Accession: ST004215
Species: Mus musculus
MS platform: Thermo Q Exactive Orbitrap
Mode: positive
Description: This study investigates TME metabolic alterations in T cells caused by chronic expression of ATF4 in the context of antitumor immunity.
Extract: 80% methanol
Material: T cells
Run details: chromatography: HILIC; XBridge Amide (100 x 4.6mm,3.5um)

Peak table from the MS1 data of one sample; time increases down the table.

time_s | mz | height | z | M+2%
286 | 123.0917 | 3.1e4 | - | -
286 | 218.1209 | 3.0e4 | - | -
286 | 112.1121 | 2.9e4 | - | -
288 | 758.6022 | 5.7e4 | - | -
288 | 212.1392 | 4.3e4 | - | -
288 | 233.1171 | 2.9e4 | - | -
288 | 183.0764 | 2.8e4 | - | -
290 | 252.1089 | 6.8e4 | - | -
290 | 229.1004 | 5.1e4 | - | -
290 | 183.1492 | 2.8e4 | - | -
291 | 118.0820 | 1.5e5 | - | -
291 | 83.0577 | 6.7e4 | - | -
291 | 67.0292 | 6.4e4 | - | -
291 | 228.1128 | 4.1e4 | - | -
291 | 240.1340 | 3.2e4 | - | -
293 | 95.0239 | 8.5e4 | - | -
293 | 251.1500 | 6.7e4 | - | -
295 | 127.0502 | 3.2e4 | - | -
296 | 786.3387 | 3.3e4 | - | -
296 | 121.0687 | 3.3e4 | - | -
296 | 110.0601 | 3.1e4 | - | -
298 | 451.2258 | 7.2e5 | - | -
298 | 415.1547 | 8.5e4 | - | -
298 | 836.5405 | 7.2e4 | - | -
298 | 839.5580 | 5.2e4 | - | -
298 | 158.0923 | 3.8e4 | - | -
298 | 327.3811 | 3.3e4 | - | -
300 | 552.6076 | 4.6e5 | 1 | -
300 | 132.1195 | 1.3e5 | - | -
300 | 522.5967 | 1.1e5 | - | -
300 | 196.1636 | 6.5e4 | - | -
300 | 509.5842 | 6.1e4 | - | -
300 | 261.1232 | 5.8e4 | - | -
300 | 873.7102 | 5.2e4 | - | -
300 | 202.1076 | 5.0e4 | - | -
300 | 654.3310 | 4.6e4 | - | -
300 | 732.5848 | 3.7e4 | - | -
300 | 140.0817 | 3.6e4 | - | -
300 | 113.1073 | 3.5e4 | - | -
300 | 736.5727 | 3.4e4 | - | -
